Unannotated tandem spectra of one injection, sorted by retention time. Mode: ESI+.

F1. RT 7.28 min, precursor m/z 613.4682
(121.1048,13)
(174.0763,13)
(275.0491,10)
(293.3108,10)
(294.1163,9)
(294.2836,11)
(304.9104,15)
(317.1098,13)
(333.2768,11)
(408.8802,10)
(411.8960,10)
(443.8696,11)
(500.1408,9)
(543.3591,14)
(545.3419,9)
(546.8348,11)
(611.4532,10)
(613.4660,100)

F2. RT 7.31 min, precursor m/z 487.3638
(130.9968,38)
(136.0607,58)
(158.9603,46)
(200.9518,40)
(216.9147,50)
(243.7771,46)
(251.9453,51)
(253.9172,51)
(291.1229,45)
(300.0394,56)
(300.9261,49)
(367.1933,100)
(368.1892,62)
(369.0180,56)
(392.8889,42)
(465.1493,42)
(471.2989,46)
(485.2613,43)

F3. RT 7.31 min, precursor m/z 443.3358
(144.9246,9)
(174.9461,8)
(183.1020,5)
(219.2218,12)
(231.1701,10)
(237.1053,8)
(250.9332,10)
(256.0592,7)
(302.8729,6)
(326.1747,8)
(331.1103,7)
(333.1196,8)
(358.2251,7)
(367.1623,9)
(372.3170,6)
(385.2303,6)
(406.4399,10)
(443.3340,100)

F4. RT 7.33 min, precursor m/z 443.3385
(107.9641,87)
(158.9646,54)
(181.0720,98)
(200.9437,83)
(246.0419,90)
(253.9938,70)
(262.9300,57)
(291.1541,67)
(301.1373,67)
(314.1642,86)
(315.2057,95)
(329.0824,67)
(329.1077,81)
(349.1495,67)
(359.1908,100)
(367.1783,59)
(393.2133,97)
(425.2669,83)

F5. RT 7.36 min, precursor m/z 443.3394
(107.9643,16)
(121.1006,14)
(158.9664,15)
(181.0832,15)
(209.1255,15)
(220.9485,18)
(222.1734,15)
(226.9542,13)
(245.0819,14)
(260.2043,15)
(288.9178,19)
(315.1641,16)
(317.1989,18)
(342.6581,18)
(367.2020,14)
(372.8257,14)
(398.2199,15)
(443.3353,100)

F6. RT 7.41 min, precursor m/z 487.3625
(99.0783,83)
(172.9590,88)
(191.0280,61)
(212.9495,62)
(220.9270,58)
(221.1146,57)
(231.0792,61)
(288.9198,100)
(300.9087,85)
(305.1526,88)
(311.2495,81)
(332.7999,72)
(342.1593,78)
(372.0711,67)
(409.3136,72)
(409.8211,70)
(412.1451,81)
(437.1763,59)

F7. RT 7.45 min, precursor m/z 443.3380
(149.0948,53)
(158.9638,88)
(165.0047,76)
(212.9473,76)
(226.9569,100)
(243.9209,76)
(271.3091,31)
(296.1165,66)
(311.2857,75)
(329.1731,75)
(331.1476,68)
(337.1502,34)
(357.1234,80)
(367.1978,68)
(375.2001,75)
(387.2537,75)
(397.1701,76)
(408.4137,37)

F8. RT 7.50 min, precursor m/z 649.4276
(239.9617,16)
(311.2613,14)
(342.1718,14)
(345.1602,15)
(347.1951,100)
(347.2487,18)
(348.1783,15)
(348.2065,22)
(349.2060,21)
(358.8897,19)
(367.8775,16)
(374.2988,19)
(391.2826,16)
(415.4273,16)
(425.4196,15)
(513.1229,14)
(516.8218,14)
(639.7009,21)

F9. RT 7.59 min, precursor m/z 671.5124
(137.0582,9)
(200.9458,8)
(273.2058,10)
(282.2100,7)
(288.9092,9)
(300.9152,8)
(302.0832,9)
(318.2044,7)
(326.9005,7)
(336.9951,10)
(391.8751,8)
(402.1494,9)
(409.2889,7)
(551.1829,7)
(556.1422,9)
(585.3364,8)
(669.4828,60)
(671.5076,100)

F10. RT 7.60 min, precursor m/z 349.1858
(137.1024,39)
(153.0938,46)
(177.1586,70)
(179.1403,52)
(229.7949,49)
(253.1594,53)
(285.1674,100)
(287.2102,61)
(303.1826,41)
(309.2124,36)
(312.2224,57)
(325.1613,45)
(329.1606,46)

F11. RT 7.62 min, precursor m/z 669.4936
(191.1430,10)
(200.9427,13)
(220.9217,8)
(238.1538,7)
(243.9362,10)
(330.9108,9)
(339.1500,7)
(388.8743,8)
(391.0083,8)
(392.4539,10)
(394.8705,8)
(396.1490,7)
(398.9107,7)
(435.8571,8)
(506.7915,7)
(572.8278,7)
(667.2131,7)
(669.4880,100)

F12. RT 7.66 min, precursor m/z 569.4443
(226.9509,13)
(236.9308,18)
(294.8841,15)
(297.1783,8)
(309.9380,12)
(350.8916,15)
(353.8954,8)
(366.9337,15)
(371.1584,13)
(398.8923,15)
(403.2527,12)
(424.9996,9)
(426.8397,12)
(449.2855,11)
(528.0788,14)
(566.4695,12)
(566.6732,11)
(569.4411,100)

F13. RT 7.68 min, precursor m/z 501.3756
(107.9641,11)
(157.0822,9)
(160.0368,10)
(195.1212,8)
(200.9454,12)
(215.0170,12)
(279.9122,12)
(325.1553,7)
(348.8744,9)
(383.2103,8)
(389.8581,11)
(392.8503,9)
(419.2756,8)
(430.2599,9)
(447.2846,10)
(458.2781,9)
(499.8511,10)
(501.3754,100)

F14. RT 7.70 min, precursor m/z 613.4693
(107.9643,7)
(109.1047,7)
(173.0593,9)
(212.1613,8)
(217.9458,6)
(226.9466,6)
(243.9429,6)
(265.1037,6)
(283.1554,7)
(284.1241,6)
(324.8942,10)
(343.2294,8)
(344.2293,8)
(351.1689,7)
(356.2894,7)
(383.2307,9)
(438.3861,10)
(613.4648,100)

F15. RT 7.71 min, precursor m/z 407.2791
(124.9482,14)
(131.0862,12)
(137.9178,17)
(142.9364,12)
(149.0221,17)
(173.1326,16)
(242.9214,7)
(272.9904,11)
(273.1812,8)
(281.1062,15)
(281.1745,12)
(295.1429,29)
(295.2578,16)
(307.1181,15)
(313.2485,13)
(323.1674,10)
(364.9060,9)
(407.2758,100)

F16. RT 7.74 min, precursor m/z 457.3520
(130.9470,9)
(166.0134,10)
(177.0137,10)
(212.0652,7)
(226.1150,7)
(295.1870,25)
(313.2030,15)
(314.2067,10)
(323.8004,8)
(331.2158,20)
(331.3212,8)
(371.4467,9)
(383.2884,11)
(395.1971,8)
(411.2054,8)
(411.3104,10)
(415.1862,8)
(457.3483,100)

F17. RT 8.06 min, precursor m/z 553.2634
(200.9475,71)
(216.9405,61)
(220.9307,88)
(223.1341,54)
(226.9556,71)
(262.9331,86)
(266.9261,100)
(279.9076,76)
(289.1526,78)
(417.3483,74)
(419.1929,62)
(423.3341,82)
(464.8949,75)
(484.2697,53)
(540.7521,60)
(550.4071,50)
(551.2572,49)
(551.3513,69)

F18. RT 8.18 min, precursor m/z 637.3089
(147.1178,17)
(158.9581,10)
(226.9515,20)
(351.1744,15)
(393.0810,28)
(394.0807,17)
(469.1081,17)
(471.1299,16)
(525.1711,24)
(526.1852,12)
(552.2730,32)
(581.2402,100)
(581.3533,11)
(581.4301,10)
(582.2349,42)
(583.2472,11)
(635.2560,12)
(637.3035,31)

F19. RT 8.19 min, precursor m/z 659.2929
(212.9986,5)
(226.9528,13)
(246.9440,10)
(249.1570,5)
(251.9101,7)
(299.1456,10)
(301.1362,9)
(346.1647,6)
(368.9332,7)
(374.9130,5)
(389.8920,6)
(395.8921,7)
(408.8099,5)
(629.2674,5)
(643.7357,6)
(645.7975,5)
(657.4109,5)
(659.2846,100)

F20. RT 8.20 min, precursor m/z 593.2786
(158.9630,6)
(191.0250,4)
(275.2029,4)
(362.9902,5)
(366.8338,4)
(387.0246,4)
(389.0632,4)
(400.8813,4)
(432.3832,4)
(439.2589,5)
(441.8697,4)
(457.2161,4)
(457.8887,5)
(471.3370,4)
(533.2526,10)
(534.2514,6)
(591.2535,4)
(593.2720,100)

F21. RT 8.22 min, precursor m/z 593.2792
(147.0772,13)
(158.9636,11)
(200.9494,12)
(254.8955,15)
(273.1773,11)
(277.8947,11)
(288.9253,10)
(305.9118,10)
(310.9308,14)
(332.9169,13)
(344.9009,10)
(350.1618,13)
(448.2238,13)
(473.2419,13)
(526.2792,13)
(534.2515,13)
(591.2681,12)
(593.2784,100)

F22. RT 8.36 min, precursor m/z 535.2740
(152.0205,6)
(158.9614,6)
(167.0641,6)
(194.9271,6)
(220.9381,8)
(262.9322,8)
(285.1581,7)
(363.2502,5)
(435.2787,6)
(467.2310,7)
(471.2534,5)
(472.2000,7)
(507.2702,13)
(508.3026,6)
(516.2430,7)
(520.2345,6)
(533.2441,15)
(535.2715,100)

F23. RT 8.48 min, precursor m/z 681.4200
(158.9631,13)
(239.1196,14)
(289.1902,14)
(318.2862,13)
(324.2255,19)
(328.2010,15)
(367.2572,15)
(381.3141,14)
(483.2855,15)
(501.2921,13)
(511.0757,15)
(527.3206,30)
(595.1048,15)
(616.3621,14)
(619.5532,14)
(621.3924,15)
(641.4355,15)
(681.4142,100)

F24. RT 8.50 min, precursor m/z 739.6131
(158.9668,6)
(174.9528,7)
(226.9490,10)
(243.9403,12)
(246.9160,9)
(262.9092,8)
(377.2482,7)
(381.2949,100)
(382.3035,36)
(383.3044,12)
(398.8976,7)
(399.0546,7)
(400.9134,7)
(418.8708,7)
(450.0190,8)
(536.8723,8)
(601.1255,8)
(643.8168,7)

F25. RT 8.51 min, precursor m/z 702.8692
(160.1597,7)
(226.9494,100)
(288.9229,8)
(294.9503,9)
(348.1747,7)
(353.9209,9)
(354.2580,8)
(362.9277,14)
(363.9295,7)
(419.8204,8)
(427.3160,8)
(430.9068,7)
(498.8888,9)
(560.8363,8)
(630.7892,8)
(635.2758,7)
(636.2141,7)
(656.5083,10)

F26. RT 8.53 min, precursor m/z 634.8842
(151.0739,14)
(158.9644,15)
(164.1079,14)
(226.9484,100)
(259.9236,14)
(267.2810,13)
(276.2010,13)
(277.1014,14)
(299.9116,16)
(329.0873,15)
(362.9398,20)
(365.0142,15)
(380.9216,13)
(382.2863,15)
(430.9110,14)
(499.1556,12)
(571.4768,15)
(633.3160,14)

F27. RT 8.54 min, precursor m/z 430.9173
(109.0651,11)
(140.9588,17)
(158.1340,7)
(158.9640,100)
(159.0312,6)
(159.0764,9)
(160.8611,6)
(182.0937,5)
(203.1785,18)
(226.9485,15)
(271.2036,12)
(303.1227,13)
(309.2693,13)
(311.2886,11)
(320.2072,9)
(327.1967,11)
(391.2501,11)
(429.3115,17)

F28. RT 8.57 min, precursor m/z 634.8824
(158.9656,30)
(200.9643,17)
(203.1370,15)
(226.9508,100)
(227.9542,15)
(276.9379,18)
(277.1433,16)
(277.2261,19)
(294.8755,20)
(294.9473,21)
(301.2077,16)
(326.2091,16)
(341.2088,18)
(352.2781,17)
(355.1490,17)
(362.9249,15)
(489.1389,16)
(544.2614,20)

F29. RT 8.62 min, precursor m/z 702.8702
(122.9273,13)
(226.9505,100)
(227.9564,21)
(294.9379,35)
(337.2781,9)
(338.0973,10)
(341.1525,10)
(347.2411,11)
(362.9266,61)
(430.9103,16)
(432.9065,10)
(462.8272,10)
(490.3661,12)
(528.4003,11)
(588.4553,10)
(637.7992,10)
(638.2768,9)
(701.2510,10)

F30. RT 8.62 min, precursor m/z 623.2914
(216.9302,17)
(217.1060,21)
(226.9518,23)
(263.1233,17)
(336.9227,19)
(340.1938,16)
(374.8956,16)
(503.2569,36)
(518.2209,17)
(536.2852,20)
(545.2546,18)
(546.2466,27)
(547.2711,17)
(605.2659,35)
(606.2777,30)
(619.4271,16)
(621.2609,23)
(623.2879,100)

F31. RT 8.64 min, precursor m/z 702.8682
(158.9609,23)
(192.1412,14)
(226.9516,100)
(227.9507,13)
(269.1525,14)
(294.9342,21)
(297.8752,12)
(341.2731,12)
(362.9279,11)
(366.8919,14)
(395.1767,12)
(421.2090,12)
(430.9125,12)
(445.2072,12)
(504.8822,11)
(583.4005,14)
(605.4628,12)
(635.2671,21)

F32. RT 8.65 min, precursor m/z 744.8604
(226.9502,26)
(310.9023,16)
(362.9244,17)
(381.2993,18)
(382.2983,16)
(385.2346,100)
(386.2338,35)
(401.2012,17)
(472.8560,14)
(472.9074,22)
(473.9083,14)
(490.8676,15)
(542.8710,15)
(571.1545,16)
(605.8057,16)
(741.3861,15)
(741.8754,14)
(742.4141,17)

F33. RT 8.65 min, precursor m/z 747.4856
(158.9597,17)
(199.9545,14)
(200.9500,22)
(226.9504,43)
(270.9742,16)
(327.1102,13)
(336.9319,41)
(384.1103,15)
(385.2333,100)
(386.2397,65)
(386.8573,12)
(387.2466,14)
(427.2223,15)
(660.8156,19)
(681.4434,17)
(689.5042,15)
(693.9901,13)
(714.3912,13)

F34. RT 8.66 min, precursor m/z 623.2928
(115.0908,11)
(262.1279,15)
(263.1277,21)
(264.1877,11)
(336.9280,11)
(341.2488,13)
(348.2958,12)
(461.2325,11)
(545.2570,73)
(546.2640,23)
(564.2806,16)
(573.2512,23)
(605.2800,100)
(606.2770,31)
(606.2858,38)
(607.2708,14)
(621.4081,11)
(623.2875,67)

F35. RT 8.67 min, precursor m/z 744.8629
(200.9415,9)
(226.9510,12)
(294.9401,9)
(336.9266,21)
(362.9152,10)
(363.9298,9)
(378.8875,10)
(385.2327,100)
(386.2473,20)
(404.9149,16)
(437.2162,11)
(472.9015,21)
(523.5859,9)
(524.8071,11)
(540.8921,8)
(609.8661,11)
(676.8925,10)
(722.8398,9)

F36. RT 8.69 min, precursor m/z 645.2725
(226.9520,17)
(239.9612,15)
(362.9232,11)
(363.2152,10)
(369.2022,12)
(415.2143,11)
(465.2446,10)
(525.2659,9)
(535.1921,10)
(537.2244,10)
(570.2660,13)
(586.2710,12)
(589.2755,13)
(595.2443,9)
(613.2345,15)
(614.2501,9)
(642.9454,16)
(645.2663,100)

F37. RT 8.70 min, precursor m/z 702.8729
(158.9637,12)
(159.9663,11)
(226.9491,100)
(227.9681,10)
(249.1484,13)
(294.9370,13)
(295.9414,10)
(362.9263,48)
(395.8974,13)
(398.8928,10)
(430.8379,12)
(430.9102,18)
(431.9126,10)
(450.8651,10)
(566.8729,10)
(634.8915,10)
(636.2663,9)
(667.8591,11)

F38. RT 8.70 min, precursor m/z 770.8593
(158.9668,20)
(221.1181,13)
(226.9492,100)
(268.9666,11)
(294.9329,20)
(319.2466,10)
(362.9290,21)
(385.2348,10)
(405.2820,12)
(410.4672,15)
(429.9089,16)
(429.9626,12)
(430.9060,32)
(447.9203,11)
(498.8956,10)
(499.6685,11)
(573.8789,11)
(624.8669,13)

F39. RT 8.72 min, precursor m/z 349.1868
(228.2234,14)
(255.0414,15)
(258.1113,14)
(278.2595,18)
(349.1831,100)

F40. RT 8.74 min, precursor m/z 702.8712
(150.1218,14)
(158.9684,11)
(216.9296,12)
(226.9499,100)
(227.9890,14)
(257.0413,15)
(281.9534,14)
(294.9362,10)
(295.9514,10)
(346.8733,14)
(362.9239,44)
(381.3033,12)
(430.9261,31)
(500.9458,13)
(644.8287,13)
(661.2915,11)
(684.3664,11)
(692.8844,13)

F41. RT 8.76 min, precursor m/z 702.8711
(135.1155,10)
(200.9438,12)
(216.9273,10)
(226.9514,100)
(227.9494,27)
(294.9409,24)
(309.2207,13)
(319.1899,11)
(340.9097,9)
(351.1831,12)
(362.9232,38)
(428.8947,8)
(430.9084,15)
(521.1918,10)
(567.0912,11)
(637.3817,8)
(661.2873,11)
(677.2894,15)

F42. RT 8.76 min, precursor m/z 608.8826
(114.0551,10)
(129.9831,8)
(158.9661,10)
(174.9518,9)
(200.9513,100)
(201.9550,9)
(227.9563,10)
(246.1107,9)
(249.1109,9)
(265.9613,10)
(268.9342,8)
(315.1917,15)
(317.2125,17)
(336.9290,8)
(341.2111,8)
(369.1489,8)
(441.8925,10)
(607.3555,9)

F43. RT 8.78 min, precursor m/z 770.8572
(184.0791,14)
(200.1552,14)
(226.9545,100)
(228.9617,13)
(240.0916,13)
(294.9355,17)
(359.2599,12)
(362.9252,42)
(410.4805,23)
(414.8712,11)
(430.9244,12)
(431.9308,13)
(535.8802,15)
(571.9755,14)
(572.4706,13)
(635.2687,15)
(638.8566,15)
(648.3740,14)

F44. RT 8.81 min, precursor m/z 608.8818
(111.1178,15)
(135.0046,13)
(200.9531,100)
(202.9549,11)
(226.9520,26)
(233.0417,13)
(267.0545,16)
(268.9399,14)
(294.9290,17)
(295.1584,21)
(310.9102,11)
(316.2034,12)
(336.9257,30)
(358.9084,14)
(439.2653,11)
(465.3055,13)
(576.3871,19)
(576.8683,29)

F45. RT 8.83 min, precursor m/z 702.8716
(158.9664,16)
(176.9372,8)
(191.7860,11)
(197.0752,8)
(201.9610,12)
(226.9521,100)
(227.9536,12)
(236.9071,6)
(294.9445,7)
(362.9316,21)
(380.0423,9)
(400.1427,7)
(430.9066,6)
(434.3656,7)
(446.2548,7)
(521.4698,7)
(526.2801,7)
(640.8240,9)

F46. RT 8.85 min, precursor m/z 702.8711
(226.9513,100)
(227.9469,9)
(228.8673,8)
(236.1442,10)
(239.9549,7)
(271.2823,11)
(280.9017,10)
(317.1730,7)
(362.9218,31)
(363.9169,12)
(373.0512,9)
(381.2916,7)
(411.2331,7)
(430.9295,9)
(472.8994,7)
(557.8816,10)
(573.3065,7)
(574.8324,10)

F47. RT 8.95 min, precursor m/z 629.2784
(200.9490,46)
(218.9153,39)
(226.9566,100)
(277.1414,57)
(285.1366,37)
(288.9246,68)
(289.9279,37)
(336.9115,41)
(341.3130,54)
(348.2233,46)
(365.3141,44)
(403.2682,42)
(421.9071,57)
(423.2039,53)
(434.8989,40)
(589.4867,41)
(603.6562,54)
(627.2108,41)

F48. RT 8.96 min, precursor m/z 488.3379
(200.9481,30)
(226.9460,29)
(260.9259,17)
(336.9261,14)
(341.1733,15)
(353.1615,15)
(415.5053,7)
(421.3105,9)
(424.1543,9)
(431.2708,12)
(447.3297,16)
(476.7583,7)
(485.2698,17)
(485.3706,21)
(486.1689,18)
(488.3336,100)

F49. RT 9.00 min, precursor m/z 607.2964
(200.9502,100)
(226.9509,24)
(265.9663,16)
(266.9897,13)
(268.9379,14)
(319.2260,14)
(319.8949,15)
(336.9321,44)
(362.9241,13)
(363.9257,15)
(390.8617,13)
(433.0063,15)
(440.1964,12)
(460.2383,13)
(487.2953,14)
(547.2598,15)
(548.3030,14)
(607.2908,82)

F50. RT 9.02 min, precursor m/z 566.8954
(129.9876,11)
(133.1010,8)
(145.1023,10)
(147.1182,12)
(158.9631,45)
(159.1166,13)
(171.1164,11)
(179.1383,10)
(181.0827,12)
(226.9519,100)
(263.1688,12)
(395.2404,8)
(419.2021,12)
(465.2103,15)
(505.3165,9)
(564.3218,7)
(565.2677,10)
(565.3340,14)

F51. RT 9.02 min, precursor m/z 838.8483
(158.9635,29)
(204.1158,13)
(226.9501,91)
(294.9289,20)
(311.9211,17)
(362.9246,60)
(364.9392,13)
(413.2214,15)
(430.9164,100)
(432.9225,16)
(489.8940,14)
(498.8921,43)
(501.1734,14)
(601.2104,16)
(634.8865,17)
(767.4614,14)
(774.4968,14)
(790.4520,15)

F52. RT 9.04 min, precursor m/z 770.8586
(57.9165,7)
(106.9487,8)
(156.9646,9)
(200.9458,8)
(226.9515,100)
(227.9525,12)
(268.9398,9)
(295.9308,8)
(336.9181,10)
(362.9209,45)
(430.9090,34)
(441.2805,7)
(489.2390,8)
(498.9080,11)
(703.8437,8)
(705.4867,7)
(767.4661,23)
(768.4742,22)

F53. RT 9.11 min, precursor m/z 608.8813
(142.9381,9)
(158.9583,10)
(197.9724,9)
(200.9518,100)
(201.9540,9)
(202.9571,10)
(226.9503,9)
(239.9640,9)
(250.9292,11)
(265.1836,13)
(310.9302,8)
(327.1914,9)
(336.9234,20)
(338.1110,9)
(389.2996,10)
(547.2668,16)
(576.3694,9)
(607.2874,24)

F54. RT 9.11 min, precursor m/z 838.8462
(158.9532,14)
(226.9511,100)
(227.9498,16)
(320.8554,13)
(323.1768,18)
(349.1787,13)
(362.9216,36)
(430.8662,16)
(430.9112,99)
(436.3157,16)
(498.8991,32)
(507.3578,13)
(549.3586,13)
(566.8824,18)
(616.4717,13)
(635.2867,16)
(670.8239,13)
(702.8574,17)

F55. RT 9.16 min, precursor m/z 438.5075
(151.9710,16)
(351.2201,11)
(403.2850,16)
(410.6684,17)
(435.3731,14)
(438.5011,100)

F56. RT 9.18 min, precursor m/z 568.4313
(119.0854,14)
(133.1019,20)
(145.0995,18)
(158.9622,87)
(159.1180,20)
(171.1164,15)
(173.1304,16)
(175.1471,27)
(183.1168,14)
(187.1476,19)
(209.1302,13)
(226.9514,100)
(237.1698,14)
(259.1995,14)
(265.1920,14)
(283.2012,13)
(476.3648,14)
(477.3693,16)

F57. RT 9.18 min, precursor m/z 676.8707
(125.0924,18)
(156.1430,30)
(158.9634,16)
(200.9517,100)
(223.2389,20)
(226.9507,20)
(249.1859,17)
(321.3151,42)
(336.9218,41)
(338.3386,43)
(339.3472,26)
(352.1790,16)
(404.9064,16)
(456.1837,16)
(474.9139,16)
(587.2674,19)
(649.9733,16)
(675.2781,19)

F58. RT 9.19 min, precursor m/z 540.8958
(129.9874,11)
(132.0971,14)
(138.0646,13)
(173.0796,15)
(200.9524,100)
(211.1500,11)
(226.9434,22)
(267.9620,18)
(269.1361,14)
(294.7235,12)
(317.2013,10)
(338.0563,10)
(361.3095,10)
(474.3069,10)
(503.2646,12)
(538.3731,23)
(538.5762,10)
(538.6964,9)

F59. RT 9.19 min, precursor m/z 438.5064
(158.9584,8)
(163.1027,11)
(184.0297,12)
(185.8837,11)
(186.2258,8)
(190.0255,7)
(198.0425,10)
(200.0558,12)
(214.2528,11)
(319.1787,7)
(357.1301,13)
(361.3284,8)
(371.1585,9)
(372.1561,5)
(409.1450,9)
(433.7340,7)
(438.5013,100)

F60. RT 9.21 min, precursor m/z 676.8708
(93.0688,16)
(96.0920,18)
(116.0465,14)
(128.1018,14)
(158.9632,14)
(177.1616,14)
(200.9513,25)
(265.9684,18)
(336.9268,60)
(338.3398,100)
(339.3438,67)
(340.3499,17)
(372.2479,17)
(404.9187,48)
(430.9165,15)
(472.9039,35)
(473.9121,24)
(675.2877,20)

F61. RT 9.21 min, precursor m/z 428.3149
(90.9755,18)
(109.0957,11)
(158.9626,100)
(173.1292,13)
(195.0986,10)
(226.9572,15)
(233.0895,7)
(239.8252,5)
(268.3007,10)
(286.1425,7)
(301.2092,8)
(311.2952,8)
(312.2968,10)
(377.6624,10)

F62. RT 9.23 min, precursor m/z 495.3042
(90.9801,6)
(120.0772,7)
(158.9635,35)
(209.0784,4)
(216.9440,4)
(226.9514,14)
(230.9613,5)
(245.1493,6)
(288.1625,4)
(288.9265,6)
(289.9186,6)
(297.1815,6)
(360.3224,6)
(381.3144,4)
(435.2726,4)
(493.2800,8)
(493.4366,4)
(495.2988,100)

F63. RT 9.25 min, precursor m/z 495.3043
(158.1718,4)
(158.9603,34)
(200.9524,12)
(226.9535,15)
(247.1298,7)
(267.1163,9)
(340.2049,10)
(355.2979,8)
(357.1536,4)
(382.8797,5)
(396.4367,9)
(427.3056,10)
(487.4706,7)
(489.0890,5)
(493.2448,10)
(493.3146,11)
(493.3897,4)
(495.2994,100)

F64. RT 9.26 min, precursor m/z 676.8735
(158.9630,23)
(200.9511,100)
(201.9439,20)
(202.9690,19)
(226.9575,16)
(307.2014,18)
(336.9261,100)
(336.9895,14)
(337.9181,20)
(378.8971,18)
(404.9157,14)
(413.2787,14)
(469.3669,16)
(483.3008,16)
(538.3929,15)
(540.9219,17)
(616.4984,14)
(641.5392,14)

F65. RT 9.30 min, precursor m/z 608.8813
(158.9651,14)
(200.9534,100)
(201.0415,12)
(202.9589,13)
(226.9534,12)
(265.9654,9)
(266.9554,9)
(273.1826,9)
(336.9287,13)
(378.9180,11)
(393.3085,9)
(411.1155,13)
(439.2304,12)
(449.9225,9)
(476.9109,10)
(515.9203,12)
(547.8907,9)
(594.2861,11)

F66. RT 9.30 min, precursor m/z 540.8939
(130.9912,15)
(135.0077,13)
(158.9641,14)
(180.0705,16)
(200.9542,100)
(200.9819,31)
(216.0676,12)
(226.9566,29)
(272.8439,17)
(281.3079,12)
(305.1313,12)
(337.9275,15)
(378.9213,20)
(430.9363,17)
(532.7404,16)
(534.8279,13)
(538.5842,20)
(539.3619,16)

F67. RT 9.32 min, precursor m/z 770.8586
(158.9666,21)
(200.9443,17)
(226.9518,100)
(227.9517,23)
(294.9371,25)
(317.2061,15)
(360.9403,14)
(362.9274,82)
(380.2406,15)
(401.2260,15)
(404.9106,13)
(430.9158,46)
(482.2170,16)
(498.9096,38)
(566.8773,21)
(600.5634,12)
(634.9185,13)
(768.5455,15)

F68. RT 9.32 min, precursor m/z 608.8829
(158.9690,8)
(179.0722,7)
(200.9517,100)
(201.9597,7)
(209.1313,9)
(226.9456,7)
(265.9567,8)
(302.0887,8)
(303.1862,7)
(310.9352,7)
(329.0689,7)
(336.9300,29)
(364.9517,6)
(377.2621,8)
(378.9092,10)
(535.3180,9)
(567.8322,7)
(605.9011,9)

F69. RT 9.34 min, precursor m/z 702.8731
(184.8839,6)
(226.9514,100)
(227.9542,9)
(234.9683,6)
(285.1472,5)
(294.9320,12)
(294.9834,6)
(295.8625,6)
(361.3362,5)
(362.9301,29)
(363.9247,10)
(390.2155,7)
(409.1694,7)
(430.9041,7)
(446.9014,6)
(636.4216,7)
(699.4696,11)
(700.5385,6)

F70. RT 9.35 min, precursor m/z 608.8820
(135.0020,10)
(179.0636,9)
(184.9787,11)
(197.9736,12)
(200.9518,100)
(201.9633,8)
(226.9511,38)
(249.1527,9)
(251.1282,12)
(265.9591,9)
(270.9645,21)
(316.1992,9)
(321.8547,8)
(336.9259,20)
(378.8280,9)
(401.9232,12)
(605.8990,10)
(607.3637,9)

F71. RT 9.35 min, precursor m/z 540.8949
(135.0043,17)
(158.9659,12)
(197.9754,12)
(200.9510,100)
(200.9859,15)
(202.0680,11)
(202.9630,14)
(215.1190,13)
(226.9518,23)
(268.9421,19)
(270.9844,11)
(336.9261,30)
(338.9279,12)
(360.8596,14)
(393.3038,12)
(404.9069,14)
(470.3711,14)
(525.3706,12)

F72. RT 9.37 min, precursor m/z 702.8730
(158.9649,19)
(200.9469,9)
(216.9303,9)
(226.9525,100)
(227.9556,9)
(294.9369,24)
(301.1379,12)
(337.1578,10)
(359.1877,11)
(362.8444,11)
(362.9265,46)
(362.9809,13)
(430.9124,17)
(519.8804,11)
(563.1558,10)
(568.3677,9)
(568.4486,12)
(670.4553,11)

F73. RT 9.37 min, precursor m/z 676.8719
(135.0509,15)
(158.9671,17)
(200.9534,100)
(226.9494,63)
(265.9598,16)
(266.9246,15)
(268.9371,15)
(305.1262,14)
(307.2156,13)
(311.9359,17)
(321.1776,14)
(336.9252,79)
(388.1670,13)
(404.9211,29)
(406.9553,15)
(506.8802,17)
(646.9144,16)
(674.6980,14)

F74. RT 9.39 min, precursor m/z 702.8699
(73.9336,5)
(158.9613,25)
(193.1164,5)
(226.9505,100)
(226.9895,6)
(227.9523,6)
(294.9373,20)
(357.8680,5)
(362.2637,5)
(362.9265,25)
(385.2270,5)
(430.9112,11)
(432.9307,6)
(503.8992,5)
(565.4380,5)
(568.4174,5)
(681.7972,6)
(700.4017,5)

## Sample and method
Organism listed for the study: Scleractinia
MS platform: maXis
Study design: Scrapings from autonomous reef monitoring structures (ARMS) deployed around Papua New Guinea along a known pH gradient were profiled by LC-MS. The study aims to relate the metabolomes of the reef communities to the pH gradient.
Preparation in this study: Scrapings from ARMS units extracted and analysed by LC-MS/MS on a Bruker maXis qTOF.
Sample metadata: material: ARMS unit scrapings; setting: coral reef with pH gradient, Papua New Guinea; method: maXis qTOF LC-MS
Project: Papua New Guinea pH gradient ARMS
MassIVE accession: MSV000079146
